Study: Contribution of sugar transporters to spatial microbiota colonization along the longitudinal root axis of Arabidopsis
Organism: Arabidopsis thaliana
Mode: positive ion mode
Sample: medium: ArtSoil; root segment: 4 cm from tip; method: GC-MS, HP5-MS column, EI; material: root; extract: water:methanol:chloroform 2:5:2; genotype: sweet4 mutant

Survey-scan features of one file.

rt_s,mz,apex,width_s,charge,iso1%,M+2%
1411,106.0,2.4e3,4,-,-,-
1411,203.0,2.0e3,2,-,-,-
1411,240.1,1.7e3,2,-,-,-
1415,315.0,2.4e3,9,-,-,-
1420,245.0,1.8e3,3,-,-,-
1420,169.0,5.1e3,2,-,-,-
1420,262.1,1.8e3,2,-,-,-
1420,129.0,7.6e3,3,-,-,-
1420,232.1,6.6e3,2,-,-,-
1420,243.1,4.8e3,2,-,-,-
1420,320.1,2.3e3,2,-,-,-
1420,306.0,2.0e3,2,-,-,-
1420,319.1,1.7e3,3,-,-,-
1420,450.2,1.1e4,2,1,39,21
1420,361.2,1.1e4,2,1,38,20
1420,321.1,1.1e4,2,1,33,12
1420,218.1,7.0e3,3,-,-,-
1420,305.1,2.6e3,3,-,-,-
1420,233.1,1.9e3,3,-,-,-
1420,231.0,1.8e3,3,-,-,-
1420,334.1,1.7e3,2,-,-,-
1420,271.1,4.5e3,3,1,29,-
1421,219.1,3.9e3,3,-,-,-
1421,205.1,3.9e3,5,-,-,-
1421,342.0,3.7e3,3,-,-,-
1421,145.0,2.2e3,4,-,-,-
1422,295.1,1.2e4,2,1,33,23
1422,282.0,1.1e4,4,-,-,-
1422,503.2,7.8e3,3,1,51,-
1422,415.0,3.9e3,3,1,45,-
1422,505.1,2.8e3,2,1,41,17
1422,339.0,1.9e3,2,-,-,-
1422,284.0,1.8e3,3,-,-,-
1422,401.9,1.7e3,2,-,-,-
1422,369.1,5.9e3,2,-,-,-
1422,370.1,2.4e3,2,-,-,-
1422,279.0,2.2e3,3,-,-,-
1422,341.0,1.0e4,3,-,-,-
1422,401.0,3.3e3,3,-,-,-
1422,206.0,1.8e3,2,-,-,-
1422,403.0,1.7e3,5,1,35,-
1422,325.0,2.4e3,4,-,-,-
1434,482.4,2.1e3,2,-,-,-
1434,126.0,3.2e3,88,-,-,-
1435,176.1,3.4e3,3,-,-,-
1435,117.0,1.4e4,3,-,-,-
1435,189.1,1.3e4,3,-,-,-
1435,122.1,1.1e4,2,-,-,-
1435,132.1,1.1e4,2,-,-,-
1435,106.1,9.8e3,2,-,-,-
1435,247.2,8.4e3,2,-,-,-
1435,235.2,5.7e3,2,1,26,14
1435,234.2,5.2e3,2,-,-,-
1435,141.1,4.8e3,2,-,-,-
1435,80.1,3.3e3,3,-,-,-
1435,328.1,3.0e3,3,-,-,-
1435,153.1,2.9e3,3,-,-,-
1435,167.1,2.7e3,3,-,-,-
1435,168.0,2.6e3,2,-,-,-
1435,339.2,2.6e3,2,1,36,-
1435,194.0,2.5e3,3,-,-,-
1435,154.0,2.4e3,3,-,-,-
1435,170.1,2.3e3,3,-,-,-
1435,242.1,2.2e3,2,-,-,-
1435,232.1,2.2e3,3,-,-,-
1435,198.1,2.0e3,2,-,-,-
1435,67.0,1.5e4,2,-,-,-
1435,175.1,1.5e4,2,-,-,-
1435,155.1,1.5e4,2,-,-,-
1435,329.3,1.2e4,2,1,26,-
1435,134.1,1.2e4,3,-,-,-
1435,303.3,1.1e4,2,1,27,12
1435,199.1,1.1e4,2,-,-,-
1435,355.3,1.1e4,2,-,-,-
1435,137.1,1.1e4,2,-,-,-
1435,201.1,1.1e4,2,-,-,-
1435,108.1,1.0e4,2,-,-,-
1435,158.1,9.6e3,3,-,-,-
1435,162.1,9.6e3,2,-,-,-
1435,144.1,9.2e3,2,-,-,-
1435,187.1,9.2e3,2,-,-,-
1435,185.1,8.8e3,2,-,-,-
1435,229.2,8.4e3,2,-,-,-
1435,174.1,8.0e3,2,-,-,-
1435,214.1,7.7e3,2,-,-,-
1435,94.1,7.4e3,2,-,-,-
1435,169.1,7.0e3,2,-,-,-
1435,227.2,6.4e3,2,-,-,-
1435,273.2,6.4e3,2,-,-,-
1435,274.2,6.3e3,2,-,-,-
1435,110.1,6.3e3,3,-,-,-
1435,228.2,6.2e3,2,-,-,-
1435,241.2,6.1e3,2,-,-,-
1435,288.3,6.0e3,2,-,-,-
1435,302.3,5.7e3,2,-,-,-
1435,233.2,5.6e3,2,-,-,-
1435,231.2,5.6e3,2,-,-,-
1435,200.1,5.5e3,2,-,-,-
1435,92.1,5.3e3,2,-,-,-
1435,156.0,5.2e3,3,-,-,-
1435,204.1,5.0e3,3,-,-,-
1435,139.1,4.9e3,2,-,-,-
1435,181.1,4.8e3,3,-,-,-
1435,395.4,4.8e3,2,-,-,-
1435,172.1,4.6e3,3,-,-,-
1435,196.1,4.6e3,2,-,-,-
1435,183.1,4.2e3,2,-,-,-
1435,367.3,4.2e3,2,-,-,-
1435,101.0,4.1e3,3,-,-,-
1435,186.1,3.6e3,2,-,-,-
1435,190.1,3.3e3,3,-,-,-
1435,104.0,3.1e3,3,-,-,-
1435,239.1,2.9e3,3,-,-,-
1435,248.2,2.9e3,2,-,-,-
1435,61.0,2.7e3,3,-,-,-
1435,68.1,2.7e3,3,-,-,-
1435,243.1,2.7e3,3,-,-,-
1435,138.1,2.5e3,2,-,-,-
1435,315.1,2.5e3,4,-,-,-
1435,230.1,2.4e3,3,-,-,-
1435,485.5,2.3e3,2,-,-,-
1435,405.0,2.3e3,194,-,-,-
1435,212.1,1.9e3,2,-,-,-
1435,177.1,1.5e4,3,-,-,-
1435,215.2,1.3e4,2,-,-,-
1435,157.1,1.3e4,2,-,-,-
1435,171.1,9.8e3,2,-,-,-
1435,125.1,9.3e3,2,-,-,-
1435,245.2,9.1e3,2,1,28,-
1435,259.2,9.0e3,2,1,28,-
1435,99.1,8.6e3,2,-,-,-
1435,261.2,8.4e3,2,1,31,12
1435,354.3,7.5e3,2,-,-,-
1435,115.0,7.1e3,3,-,-,-
1435,197.1,6.7e3,3,-,-,-
1435,221.1,6.4e3,3,-,-,-
1435,368.3,6.2e3,2,1,38,-
1435,179.1,6.1e3,3,-,-,-
1435,118.1,6.0e3,2,-,-,-
1435,287.2,6.0e3,2,-,-,-
1435,205.1,5.8e3,2,-,-,-
1435,116.0,4.6e3,2,-,-,-
1435,195.1,4.5e3,4,-,-,-
1435,142.0,4.2e3,2,-,-,-
1435,216.1,4.1e3,2,-,-,-
1435,182.1,3.9e3,2,-,-,-
1435,89.0,3.6e3,3,-,-,-
1435,289.2,3.6e3,2,-,-,-
1435,484.4,3.5e3,2,-,-,-
1435,72.1,3.3e3,3,-,-,-
1435,353.3,3.1e3,2,-,-,-
1435,202.1,3.0e3,2,-,-,-
1435,211.1,3.0e3,3,-,-,-
1435,84.1,3.0e3,3,-,-,-
1435,250.1,2.8e3,2,-,-,-
1435,345.2,2.7e3,2,-,-,-
1435,251.0,2.0e3,4,-,-,-
1435,180.0,1.9e3,3,-,-,-
1435,370.3,1.9e3,2,-,-,-
1435,271.1,1.9e3,3,-,-,-
1435,284.1,1.8e3,3,-,-,-
1435,297.1,1.8e3,4,-,-,-
1435,136.1,6.6e3,3,-,-,-
1435,178.1,4.0e3,3,-,-,-
1435,188.1,3.6e3,2,-,-,-
1435,301.2,3.4e3,3,-,-,-
1435,346.1,2.6e3,16,-,-,-
1435,222.1,2.4e3,3,-,-,-
1435,184.0,2.0e3,3,-,-,-
1435,285.1,1.7e3,3,-,-,-
1436,342.2,3.1e3,3,-,-,-
1440,215.1,1.7e3,3,-,-,-
1457,97.1,2.9e3,1,-,-,-
1461,222.0,1.7e3,8,-,-,-
1462,221.0,5.3e3,9,-,-,-
1462,295.1,2.0e3,5,-,-,-
1464,484.4,1.8e3,3,1,44,-
1480,295.1,7.9e3,3,1,34,23
1480,431.1,4.0e3,3,1,35,15
1480,429.1,1.3e4,3,1,46,-
1480,503.1,4.6e3,3,1,49,-
1480,369.1,4.1e3,3,1,40,-
1480,415.0,3.0e3,3,1,40,-
1480,401.0,2.1e3,3,-,-,-
1480,505.1,1.7e3,3,1,47,22
1481,361.2,3.9e3,3,-,-,-
1481,156.0,2.0e3,29,-,-,-
1481,362.1,1.8e3,3,-,-,-
1495,156.0,1.9e3,47,-,-,-
1496,219.1,5.8e3,3,-,-,-
1496,237.0,2.3e3,3,-,-,-
1497,179.0,5.5e3,3,1,20,-
1497,236.1,5.4e3,3,-,-,-
1497,192.0,4.8e3,4,-,-,-
1497,71.1,4.2e3,4,-,-,-
1497,238.1,3.5e3,2,-,-,-
1497,85.0,3.3e3,5,-,-,-
1497,488.4,3.1e3,2,1,38,15
1509,97.0,2.7e3,6,-,-,-
1526,129.0,5.9e3,9,-,-,-
